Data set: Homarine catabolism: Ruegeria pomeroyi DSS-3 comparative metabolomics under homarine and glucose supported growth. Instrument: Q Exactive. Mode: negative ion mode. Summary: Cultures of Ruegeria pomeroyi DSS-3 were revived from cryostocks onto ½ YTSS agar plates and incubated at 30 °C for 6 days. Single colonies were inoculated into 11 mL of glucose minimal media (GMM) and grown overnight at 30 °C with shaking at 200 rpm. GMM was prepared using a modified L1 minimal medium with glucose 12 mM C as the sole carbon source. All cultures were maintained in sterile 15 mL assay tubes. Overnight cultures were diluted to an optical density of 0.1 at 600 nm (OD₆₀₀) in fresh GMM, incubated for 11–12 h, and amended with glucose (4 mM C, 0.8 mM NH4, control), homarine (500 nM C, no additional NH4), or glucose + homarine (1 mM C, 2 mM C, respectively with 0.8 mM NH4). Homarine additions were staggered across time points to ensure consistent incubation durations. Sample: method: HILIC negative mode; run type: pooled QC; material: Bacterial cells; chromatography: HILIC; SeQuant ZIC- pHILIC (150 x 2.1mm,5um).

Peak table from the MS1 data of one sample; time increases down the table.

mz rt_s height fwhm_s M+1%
214.0803 981 1.2e5 52 -
228.9315 982 1.0e5 153 -
171.1382 982 4.0e4 43 -
122.0348 984 2.6e5 41 -
228.0887 984 4.9e4 13 -
147.0302 984 3.9e4 5 -
200.0937 985 4.9e4 7 -
68.9945 985 4.9e4 22 -
61.0258 985 4.1e4 22 -
204.9127 986 6.6e4 100 -
61.0268 986 4.9e4 37 -
61.0168 988 9.4e4 10 -
66.0085 992 1.8e5 11 -
162.0776 992 4.5e4 9 -
67.0289 993 7.0e4 38 -
96.9762 994 2.0e5 18 -
80.9639 995 4.0e5 15 -
151.0615 995 5.8e4 15 -
160.0620 995 4.2e4 24 -
85.0394 997 3.8e4 11 -
74.9925 998 1.7e5 45 -
234.9321 998 4.0e4 34 -
61.0034 1000 4.7e4 6 -
185.0824 1001 4.7e4 20 -
80.9639 1004 4.3e5 18 -
140.9645 1004 9.3e4 84 -
101.0344 1004 4.1e4 22 -
107.0371 1004 4.1e4 5 -
213.0735 1005 1.2e5 6 -
61.0172 1005 8.8e4 21 -
61.0040 1005 6.1e4 10 -
131.0353 1008 4.3e5 4 -
105.0446 1008 4.2e5 5 -
150.0663 1008 3.7e5 5 -
171.0668 1008 3.6e5 9 -
66.0085 1008 3.3e5 4 -
159.0667 1008 3.2e5 4 -
157.0510 1008 3.1e5 4 -
118.0399 1008 3.1e5 11 -
133.0509 1008 2.8e5 4 -
110.0348 1008 2.7e5 22 -
95.0238 1008 2.7e5 4 -
186.0778 1008 2.5e5 4 -
175.0618 1008 2.4e5 4 -
107.0432 1008 2.3e5 5 -
124.0505 1008 2.3e5 20 -
162.0664 1008 2.2e5 4 -
65.9973 1008 2.2e5 21 -
108.0191 1008 2.1e5 4 -
93.0082 1008 2.1e5 4 -
149.0459 1008 2.0e5 4 -
189.0775 1008 1.9e5 4 -
111.0552 1008 1.9e5 18 -
97.0395 1008 1.9e5 17 -
177.0773 1008 1.7e5 5 -
90.0085 1008 1.7e5 8 -
161.0459 1008 1.5e5 4 -
187.0619 1008 1.5e5 4 -
119.0239 1008 1.4e5 4 -
202.0729 1008 1.4e5 4 -
173.0460 1008 1.3e5 7 -
173.0824 1008 1.3e5 8 -
198.0778 1008 1.3e5 5 -
76.9868 1008 1.1e5 4 -
152.0456 1008 1.1e5 19 -
139.0502 1008 9.5e4 4 -
191.0568 1008 9.2e4 10 -
94.0286 1008 9.1e4 4 -
184.0621 1008 8.7e4 22 -
225.0890 1008 8.7e4 19 -
137.0458 1008 8.5e4 12 -
191.0933 1008 8.5e4 10 -
200.0937 1008 8.0e4 8 -
72.9919 1008 7.9e4 7 -
193.0724 1008 7.8e4 6 -
76.0027 1008 7.2e4 8 -
151.0504 1008 5.9e4 36 -
180.0772 1008 5.8e4 14 -
158.0463 1008 5.6e4 9 -
115.0137 1008 5.6e4 9 -
204.0886 1008 5.1e4 35 -
196.0622 1008 4.8e4 9 -
148.9609 1009 5.4e4 66 -
115.0056 1009 4.8e4 25 -
126.0297 1010 4.9e4 11 -
214.0805 1011 1.0e5 48 -
190.0727 1011 9.7e4 6 -
146.0349 1011 9.3e4 11 -
94.0034 1011 9.1e4 10 -
165.0773 1011 8.9e4 9 -
104.0241 1011 7.0e4 11 -
183.0668 1011 5.8e4 9 -
110.0236 1011 5.5e4 5 -
328.8784 1011 4.2e4 48 -
61.0050 1011 4.1e4 7 -
132.0192 1011 4.0e4 16 -
219.0883 1011 3.9e4 7 -
75.0075 1012 3.4e5 50 -
151.0615 1013 5.6e4 10 -
205.0726 1015 4.1e4 9 -
61.0011 1017 1.6e5 7 -
84.9894 1017 4.8e4 31 -
85.0394 1019 4.0e4 5 -
77.9683 1021 4.4e4 67 -
61.0045 1021 4.0e4 11 -
214.0814 1022 1.2e5 4 -
180.9573 1022 1.1e5 74 -
246.9297 1023 7.3e4 17 -
118.9409 1025 1.2e5 62 -
61.0165 1026 7.6e4 7 -
162.0776 1029 5.1e4 43 -
146.0713 1030 1.1e5 14 -
210.0781 1030 6.8e4 7 -
156.0558 1030 4.6e4 17 -
200.0936 1030 4.5e4 24 -
135.0665 1030 4.4e4 6 -
203.0933 1030 3.8e4 12 -
81.0445 1031 4.2e5 5 -
222.9145 1032 1.2e5 150 -
188.0570 1032 4.0e4 21 -
122.9664 1033 1.1e5 205 -
78.9656 1034 4.4e4 40 -
61.0161 1036 7.9e4 12 -
61.0012 1037 1.5e5 12 -
75.0075 1038 2.9e5 6 -
146.0544 1038 4.8e4 13 -
176.0820 1038 4.4e4 12 -
151.0615 1039 5.1e4 28 -
154.0612 1039 4.6e4 22 -
94.0034 1039 4.5e4 5 -
244.9056 1042 4.0e4 27 -
61.0168 1043 2.0e5 6 -
82.0479 1043 4.0e4 22 -
75.0075 1044 3.4e5 170 -
133.0589 1044 8.4e4 31 -
110.0236 1044 5.7e4 45 -
171.1382 1044 5.1e4 44 -
61.0041 1044 4.4e4 20 -
61.0368 1044 4.4e4 10 -
61.0358 1045 9.6e4 12 -
61.0261 1045 6.3e4 31 -
61.0271 1045 4.5e4 20 -
61.0049 1045 4.1e4 8 -
100.9844 1047 1.9e5 237 -
203.0933 1048 4.1e4 17 -
336.8988 1049 3.9e4 10 -
96.9588 1050 4.2e5 11 -
82.0286 1051 3.7e5 36 -
61.0368 1051 5.0e4 10 -
141.0295 1051 4.0e4 15 -
92.0242 1052 3.2e5 38 -
61.0162 1052 1.0e5 5 -
84.0271 1052 5.5e4 7 -
61.0270 1052 4.0e4 4 -
214.0807 1054 1.2e5 30 -
85.0394 1054 4.2e4 14 -
133.0396 1055 7.7e4 45 -
204.0886 1055 4.2e4 42 -
123.9011 1055 4.1e4 12 -
157.0112 1056 4.0e4 9 -
96.9588 1058 3.9e5 9 -
228.0696 1058 4.0e4 20 -
193.0724 1059 6.3e4 22 -
210.0781 1059 5.9e4 11 -
116.9584 1059 4.9e4 27 -
132.0192 1059 4.6e4 11 -
135.0189 1059 3.8e4 22 -
196.0621 1059 3.8e4 10 -
262.9073 1060 6.6e4 23 -
61.0359 1062 9.5e4 21 -
61.0012 1063 1.4e5 11 -
117.0909 1063 4.8e4 73 -
214.0801 1065 1.1e5 25 -
165.0185 1065 5.0e4 45 -
61.0172 1066 6.8e4 11 -
126.0298 1067 4.8e4 58 -
152.0343 1068 3.8e4 16 -
158.0715 1070 4.1e4 11 -
71.0126 1070 3.9e4 8 -
200.0573 1072 4.2e4 9 -
241.0841 1072 3.9e4 5 -
118.0399 1073 2.5e5 13 -
228.0886 1073 7.2e4 7 -
135.0665 1073 6.1e4 23 -
225.0890 1073 4.6e4 29 -
120.0555 1074 4.3e5 12 -
131.0353 1074 3.7e5 7 -
66.0085 1074 3.3e5 6 -
107.0239 1074 3.2e5 6 -
130.0400 1074 3.1e5 12 -
95.0238 1074 3.0e5 6 -
82.0398 1074 2.9e5 30 -
159.0667 1074 2.8e5 8 -
175.0618 1074 2.7e5 6 -
123.0552 1074 2.7e5 11 -
171.0668 1074 2.7e5 12 -
107.0432 1074 2.5e5 9 -
133.0508 1074 2.5e5 12 -
162.0664 1074 2.4e5 6 -
121.0396 1074 2.3e5 6 -
